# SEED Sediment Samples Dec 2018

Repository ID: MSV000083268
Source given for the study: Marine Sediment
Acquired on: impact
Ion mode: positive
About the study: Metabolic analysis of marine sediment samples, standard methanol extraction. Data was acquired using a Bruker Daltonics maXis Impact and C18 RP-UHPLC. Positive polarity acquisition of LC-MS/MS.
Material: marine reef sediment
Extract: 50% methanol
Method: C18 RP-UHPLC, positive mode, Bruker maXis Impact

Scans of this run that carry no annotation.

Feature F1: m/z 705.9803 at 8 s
mz_array: [705.9811, 703.9741, 685.9746, 645.0178, 644.0107, 602.0207, 518.0079]
intensity_array: [30, 6, 6, 23, 100, 12, 5]

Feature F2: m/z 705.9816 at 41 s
mz_array: [705.9849, 645.0137, 644.0082, 622.0181, 602.0216]
intensity_array: [24, 14, 100, 5, 12]

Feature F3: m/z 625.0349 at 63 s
mz_array: [623.0319, 622.0288, 558.0170, 541.0072, 540.0054, 477.9899, 475.9931, 455.9875, 415.9712, 413.9772, 393.9703, 351.9616, 331.9532]
intensity_array: [19, 100, 4, 2, 11, 5, 3, 2, 2, 2, 2, 1, 1]

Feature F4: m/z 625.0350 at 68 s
mz_array: [623.0320, 622.0284, 558.0161, 541.0078, 540.0062, 477.9897, 475.9927, 455.9877, 415.9733, 413.9756, 393.9722, 331.9544]
intensity_array: [18, 100, 3, 1, 11, 4, 2, 2, 1, 2, 2, 1]

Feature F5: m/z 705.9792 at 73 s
mz_array: [705.9812, 645.0154, 644.0112, 622.0316, 602.0191]
intensity_array: [25, 10, 100, 5, 6]

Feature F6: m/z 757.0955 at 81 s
mz_array: [645.0156, 644.0112, 140.0717, 136.0734]
intensity_array: [12, 100, 5, 11]

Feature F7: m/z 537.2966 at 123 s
mz_array: [492.2966, 491.2905, 331.1424, 330.1424, 329.1383, 315.1209, 313.1346, 312.1317, 311.1276, 302.1476, 301.1430, 293.1210, 284.1362, 283.1327, 266.1284, 265.1215, 249.1567]
intensity_array: [4, 13, 1, 8, 56, 2, 2, 15, 100, 3, 14, 1, 2, 14, 2, 13, 2]

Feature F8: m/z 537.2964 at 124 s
mz_array: [537.2978, 492.2948, 491.2900, 352.1552, 331.1411, 330.1401, 329.1389, 313.1245, 312.1299, 311.1279, 302.1467, 301.1443, 283.1336, 266.1264, 265.1215, 249.1580]
intensity_array: [2, 5, 19, 1, 3, 9, 59, 2, 17, 100, 2, 14, 18, 3, 15, 4]

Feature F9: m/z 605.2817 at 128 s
mz_array: [605.2878, 491.2925, 398.1353, 397.1266, 380.1191, 379.1133, 311.1277, 304.1454, 303.1381, 301.1432, 285.1266, 265.1259, 250.1619, 249.1566]
intensity_array: [15, 7, 4, 19, 7, 29, 4, 6, 20, 4, 17, 5, 16, 100]

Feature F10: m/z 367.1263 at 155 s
mz_array: [322.1247, 321.1220, 295.1135, 278.0988, 277.0957, 259.0805, 253.0840, 251.0794, 234.0724, 233.0696, 225.0647, 215.0598, 208.0599, 207.0545, 189.0438, 187.0292, 181.0368, 163.0280, 146.0218, 145.0171, 119.0004, 100.9911]
intensity_array: [10, 100, 4, 7, 68, 6, 4, 32, 9, 61, 6, 6, 3, 29, 43, 4, 6, 19, 3, 17, 5, 9]

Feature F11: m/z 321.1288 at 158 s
mz_array: [321.1336, 319.1356, 277.1004, 262.1326, 261.1306, 251.0762, 233.0681, 207.0538, 189.0432, 163.0252, 145.0166, 100.9904]
intensity_array: [6, 100, 2, 2, 29, 2, 8, 6, 6, 4, 4, 1]

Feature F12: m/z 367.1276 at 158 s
mz_array: [322.1255, 321.1207, 299.0554, 295.1085, 279.0984, 278.1020, 277.0955, 259.0833, 253.0841, 252.0818, 251.0803, 234.0709, 233.0691, 231.0547, 225.0642, 208.0587, 207.0537, 189.0446, 181.0376, 163.0266, 145.0159, 100.9932]
intensity_array: [14, 88, 5, 5, 7, 7, 99, 11, 4, 6, 45, 10, 100, 6, 6, 5, 39, 46, 5, 23, 20, 8]

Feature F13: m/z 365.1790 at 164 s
mz_array: [365.1784, 348.1710, 347.1671, 321.1209, 160.9256]
intensity_array: [41, 10, 100, 6, 4]

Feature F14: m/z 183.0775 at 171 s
mz_array: [183.0778, 181.0384, 163.0272, 161.0637, 148.0575, 145.0170, 143.0012, 139.0512, 137.0123, 126.0429, 124.9914, 119.0015, 117.0383, 113.0361, 112.9896, 104.0306, 100.9911, 100.0281, 98.9745, 82.9809, 82.0175, 56.9672]
intensity_array: [4, 10, 63, 22, 5, 100, 16, 36, 4, 13, 15, 33, 16, 5, 4, 8, 96, 5, 8, 8, 8, 4]

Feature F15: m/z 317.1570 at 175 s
mz_array: [317.1568]
intensity_array: [100]

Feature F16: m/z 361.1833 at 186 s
mz_array: [361.1831, 194.1154]
intensity_array: [100, 1]

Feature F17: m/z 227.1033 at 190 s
mz_array: [227.1035, 225.0640, 207.0539, 205.0906, 190.0461, 189.0430, 187.0277, 183.0768, 181.0384, 174.0721, 163.0277, 161.0643, 161.0112, 152.0603, 145.0168, 143.0013, 139.0507, 137.0123, 126.0440, 119.0019, 117.0386, 100.9912]
intensity_array: [19, 7, 58, 34, 5, 86, 7, 39, 18, 6, 72, 58, 5, 5, 100, 9, 36, 6, 12, 17, 11, 58]

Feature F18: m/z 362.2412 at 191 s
mz_array: [362.2413]
intensity_array: [100]

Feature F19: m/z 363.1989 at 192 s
mz_array: [363.2438, 363.1986, 362.2413]
intensity_array: [3, 100, 27]

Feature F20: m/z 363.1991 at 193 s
mz_array: [363.2390, 363.1989, 362.2406]
intensity_array: [6, 100, 24]

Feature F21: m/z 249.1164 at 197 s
mz_array: [249.1157, 234.0724, 233.0698, 227.1039, 225.0658, 207.0536, 205.0899, 190.0470, 189.0430, 183.0773, 181.0376, 179.0022, 174.0715, 163.0274, 161.0640, 152.0595, 148.0570, 145.0169, 139.0515, 126.0429, 119.0021, 100.9910]
intensity_array: [31, 7, 90, 44, 8, 60, 28, 7, 89, 33, 18, 10, 9, 62, 52, 9, 10, 100, 31, 14, 16, 38]

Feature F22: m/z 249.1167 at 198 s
mz_array: [249.1165, 233.0681, 227.1025, 225.0649, 215.0237, 207.0542, 205.0884, 197.0121, 189.0435, 183.0767, 181.0388, 179.0010, 174.0726, 163.0272, 161.0645, 160.9902, 147.9831, 145.0171, 139.0514, 126.0437, 119.0013, 100.9907]
intensity_array: [23, 70, 27, 9, 12, 52, 17, 29, 89, 18, 11, 47, 9, 75, 43, 47, 13, 100, 26, 12, 24, 46]

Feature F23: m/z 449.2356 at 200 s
mz_array: [449.2352, 215.0213, 198.0139, 197.0117, 180.0104, 179.0021, 177.1156, 177.0665, 161.9949, 160.9903, 133.0848, 89.0594]
intensity_array: [100, 1, 1, 2, 1, 5, 1, 4, 1, 4, 2, 2]

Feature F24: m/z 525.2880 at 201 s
mz_array: [525.2894, 271.1298]
intensity_array: [100, 2]

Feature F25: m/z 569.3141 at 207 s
mz_array: [569.3151, 293.1425]
intensity_array: [100, 4]

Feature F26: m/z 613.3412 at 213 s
mz_array: [613.3419, 315.1565]
intensity_array: [100, 1]

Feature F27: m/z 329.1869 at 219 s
mz_array: [303.1296, 302.1746, 287.1463, 261.1281, 197.0141, 178.0481, 177.1107, 166.0496, 149.0607, 149.0230, 137.1316, 133.0868, 95.0843, 89.0592]
intensity_array: [6, 6, 4, 6, 6, 5, 11, 10, 4, 100, 19, 36, 8, 25]

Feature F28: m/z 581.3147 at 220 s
mz_array: [581.3148, 558.0204, 359.6848, 359.1864]
intensity_array: [100, 2, 1, 2]

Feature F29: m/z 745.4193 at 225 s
mz_array: [745.4197, 133.0856]
intensity_array: [100, 1]

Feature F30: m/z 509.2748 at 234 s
mz_array: [509.2744, 507.2694, 506.7663, 506.2655, 493.2631, 484.7539, 484.2526, 481.2628, 450.2399, 449.2327, 437.2365, 405.2109, 394.2097, 393.2099, 361.1836, 349.1814, 305.1577, 277.0936, 261.1305, 177.1129, 133.0853, 89.0603]
intensity_array: [100, 4, 8, 12, 3, 1, 2, 4, 1, 2, 6, 2, 1, 4, 1, 3, 3, 1, 1, 2, 4, 4]

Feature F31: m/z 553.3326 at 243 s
mz_array: [532.7488, 532.2507, 518.2867, 517.7888, 517.2839, 516.7842, 516.2827, 513.2812, 350.1786, 349.8460, 178.1156, 177.1124, 175.0948, 145.1221, 145.0852, 134.0905, 133.0857, 124.0788, 102.0685, 101.0591, 89.0603, 87.0449]
intensity_array: [2, 4, 2, 9, 21, 72, 100, 2, 2, 3, 3, 14, 2, 2, 6, 4, 34, 2, 4, 6, 37, 4]

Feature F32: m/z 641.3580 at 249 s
mz_array: [641.3578, 639.3516, 638.8506, 638.3490, 625.3462, 613.3430, 581.3185, 570.3203, 569.3178, 537.2911, 525.2921, 493.2659, 482.2688, 481.2657, 437.2395, 393.2116, 349.1849, 305.1590, 177.1125, 144.0774, 133.0865, 89.0605]
intensity_array: [100, 2, 4, 6, 1, 2, 1, 1, 3, 1, 3, 1, 1, 2, 2, 2, 1, 1, 2, 1, 4, 4]

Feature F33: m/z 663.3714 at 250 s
mz_array: [663.3711, 661.3663, 660.8646, 660.3623, 657.3720, 625.3467, 613.3448, 581.3185, 569.3180, 537.2909, 526.2961, 525.2908, 493.2654, 481.2654, 437.2386, 393.2119, 349.1852, 305.1594, 177.1126, 144.0777, 133.0864, 89.0602]
intensity_array: [100, 2, 4, 6, 1, 1, 2, 1, 2, 1, 1, 3, 1, 2, 2, 1, 1, 1, 2, 1, 4, 3]

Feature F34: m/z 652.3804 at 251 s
mz_array: [625.3443, 614.3510, 613.3456, 582.3243, 581.3201, 570.3207, 569.3185, 537.2911, 526.2957, 525.2906, 493.2639, 481.2649, 437.2377, 393.2126, 349.1853, 305.1594, 177.1132, 145.0870, 144.0772, 133.0863, 89.0605, 87.0449]
intensity_array: [13, 9, 23, 9, 14, 8, 32, 11, 8, 33, 9, 31, 23, 18, 14, 9, 35, 10, 13, 100, 74, 10]

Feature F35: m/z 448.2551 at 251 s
mz_array: [438.2417, 437.2374, 419.2269, 405.2116, 393.2108, 305.1552, 277.0991, 251.0847, 233.0722, 196.0880, 189.0443, 177.1130, 133.0857, 89.0603]
intensity_array: [17, 64, 19, 42, 34, 17, 24, 21, 34, 17, 22, 29, 100, 63]

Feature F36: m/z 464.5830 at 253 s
mz_array: [462.9107, 449.2350, 437.2365, 405.2083, 393.2071, 361.1830, 349.1847, 277.0973, 233.0695, 207.0533, 177.1108, 133.0855, 89.0602]
intensity_array: [100, 56, 59, 55, 41, 37, 25, 45, 60, 33, 35, 96, 81]

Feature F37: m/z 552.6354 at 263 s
mz_array: [552.6324, 550.9607, 550.6270, 537.2875, 526.2911, 525.2869, 493.2619, 481.2601, 437.2313, 405.2090, 393.2091, 221.1363, 177.1113, 166.0879, 145.0848, 144.0760, 134.0871, 133.0853, 124.0807, 102.0673, 89.0599, 87.0430]
intensity_array: [100, 14, 25, 10, 7, 26, 11, 16, 12, 6, 10, 6, 32, 6, 9, 12, 6, 68, 6, 5, 52, 7]

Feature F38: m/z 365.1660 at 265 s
mz_array: [365.1660, 249.0825, 236.0709, 235.0677, 172.1010, 171.0971, 153.0870, 131.1062, 104.9702, 73.0648]
intensity_array: [12, 3, 7, 100, 5, 49, 4, 1, 15, 1]

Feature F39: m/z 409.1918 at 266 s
mz_array: [409.1916, 322.1429, 321.1402, 299.0526, 291.0929, 281.0425, 267.0836, 266.0815, 265.0780, 248.0707, 247.0677, 191.0057, 186.1162, 185.1125, 146.9800, 145.1204, 120.9642, 89.0592]
intensity_array: [84, 1, 10, 1, 3, 1, 1, 7, 82, 2, 18, 14, 9, 100, 17, 1, 2, 3]

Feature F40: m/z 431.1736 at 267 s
mz_array: [431.1738, 429.1525, 425.1570, 387.2098, 288.0648, 287.0602, 243.0988, 185.1130, 145.1195, 142.9454, 124.9358, 101.0960, 89.0591]
intensity_array: [100, 1, 1, 1, 1, 14, 1, 4, 2, 1, 15, 1, 2]

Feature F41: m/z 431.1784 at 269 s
mz_array: [431.1783, 425.1636, 288.0657, 287.0629, 185.1147, 124.9372]
intensity_array: [100, 1, 1, 15, 5, 19]

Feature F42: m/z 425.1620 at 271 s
mz_array: [425.1617, 423.1761, 369.0973, 365.1687, 325.0716, 317.0716, 307.0591, 299.0575, 281.0438, 279.0586, 266.0816, 265.0822, 265.0525, 199.0932, 190.9660, 185.1146, 180.9575, 175.0652, 171.0999, 154.9382, 146.9800]
intensity_array: [100, 13, 6, 5, 11, 4, 5, 21, 20, 10, 3, 6, 5, 8, 3, 6, 3, 5, 5, 4, 4]

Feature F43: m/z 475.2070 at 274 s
mz_array: [475.2064, 331.0954, 287.0635, 229.1418, 124.9373]
intensity_array: [100, 5, 8, 11, 9]

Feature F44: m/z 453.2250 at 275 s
mz_array: [453.2263, 429.1668, 417.1784, 309.1076, 291.0966, 265.0886, 247.0739, 235.0334, 230.1452, 229.1411, 199.1329, 185.1113, 146.9815, 145.1266, 89.0593]
intensity_array: [53, 5, 16, 38, 12, 5, 4, 7, 10, 100, 9, 5, 10, 4, 7]

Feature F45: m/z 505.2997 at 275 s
mz_array: [505.3010, 503.2863, 488.1398, 487.1322, 481.2636, 470.1155, 469.1158, 447.1882, 429.1719, 411.1641, 395.1887, 299.0553, 281.0453, 177.1131, 133.0874, 99.9864]
intensity_array: [100, 21, 6, 6, 6, 4, 5, 9, 10, 10, 4, 8, 9, 6, 9, 8]

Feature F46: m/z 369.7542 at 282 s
mz_array: [308.9993, 271.9346, 230.1476, 229.1436, 211.1314, 185.1446, 140.1422, 139.1090, 123.1165, 121.0994, 101.0608, 89.0598]
intensity_array: [3, 4, 8, 100, 5, 7, 5, 4, 4, 4, 5, 6]

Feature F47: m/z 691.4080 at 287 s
mz_array: [691.4061, 689.4243, 689.3472, 631.3849, 526.3610, 390.2485, 362.2210, 361.2117, 344.2056, 343.2002, 333.2105, 332.2067, 331.2017, 302.1737, 199.1308, 195.1370, 166.1599, 148.0369, 137.1316, 133.0808, 95.0837]
intensity_array: [100, 3, 4, 4, 4, 4, 4, 6, 4, 4, 3, 9, 36, 3, 5, 3, 5, 3, 3, 3, 3]

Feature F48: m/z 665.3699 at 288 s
mz_array: [665.3735, 622.0298, 540.0016, 527.1063, 133.0870]
intensity_array: [100, 11, 2, 3, 4]

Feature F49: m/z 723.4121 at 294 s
mz_array: [723.4141, 720.3958, 215.1323, 200.1331, 199.1318, 177.1127, 133.0837, 89.0604]
intensity_array: [100, 5, 3, 3, 19, 3, 2, 2]

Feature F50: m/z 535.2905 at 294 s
mz_array: [535.2985, 533.3336, 533.1296, 521.2325, 374.1956, 373.2142, 361.2029, 355.2021, 339.1889, 319.2032, 317.1763, 309.0443, 302.1756, 295.1598, 215.1230, 209.1677, 208.1682, 149.0246, 137.1317, 133.0854, 121.0741, 89.0609]
intensity_array: [100, 29, 15, 3, 4, 8, 3, 5, 3, 3, 8, 6, 6, 3, 3, 4, 8, 26, 18, 3, 3, 5]

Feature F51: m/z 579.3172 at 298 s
mz_array: [577.3596, 576.3790, 533.1661, 523.1789, 505.1615, 489.2071, 479.3864, 417.1952, 361.1956, 352.2053, 351.2044, 295.1599, 260.1541, 259.1539, 249.1592, 215.1281, 199.1346, 197.1150, 138.1298, 133.0844, 121.0757, 89.0603]
intensity_array: [49, 20, 12, 10, 10, 8, 10, 19, 10, 33, 100, 7, 10, 27, 29, 45, 13, 12, 9, 9, 56, 11]

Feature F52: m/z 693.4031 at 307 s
mz_array: [693.4031, 691.3779, 673.0431, 213.1474]
intensity_array: [100, 2, 2, 6]

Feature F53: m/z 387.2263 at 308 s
mz_array: [317.1911, 316.1934, 200.0278, 180.0647, 164.0450, 163.0389, 154.1583, 137.1338, 135.0437, 95.0841]
intensity_array: [4, 4, 4, 16, 12, 100, 7, 17, 10, 10]

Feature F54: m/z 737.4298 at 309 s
mz_array: [737.4291, 735.4169, 734.4172, 717.3978, 431.1743, 351.2026, 214.1541, 213.1492]
intensity_array: [100, 2, 3, 2, 2, 3, 2, 6]

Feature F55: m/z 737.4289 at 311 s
mz_array: [737.4324, 735.4153, 734.4635, 696.3933, 695.3835, 432.1882, 431.1846, 414.1778, 413.1763, 404.1915, 403.1863, 385.1829, 379.2041, 367.1698, 352.2062, 351.2027, 213.1467, 133.0897]
intensity_array: [100, 4, 3, 11, 49, 7, 22, 13, 38, 3, 10, 9, 3, 4, 8, 39, 14, 4]

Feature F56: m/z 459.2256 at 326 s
mz_array: [459.2247, 457.2778, 451.7697, 448.2203, 301.1914, 149.0238, 137.1328]
intensity_array: [100, 25, 4, 7, 6, 10, 8]

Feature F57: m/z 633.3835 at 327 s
mz_array: [633.3817, 631.3663, 239.1662, 225.1825, 196.1333, 133.0866, 89.0594]
intensity_array: [100, 55, 27, 26, 12, 12, 21]

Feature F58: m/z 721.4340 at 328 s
mz_array: [721.4337, 719.9272, 719.4184, 718.4055, 225.1839]
intensity_array: [100, 2, 35, 2, 2]

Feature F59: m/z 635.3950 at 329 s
mz_array: [635.3957, 633.3821, 226.9488]
intensity_array: [17, 100, 1]

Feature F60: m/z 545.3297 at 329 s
mz_array: [545.3311, 149.0230, 133.0873]
intensity_array: [100, 6, 5]
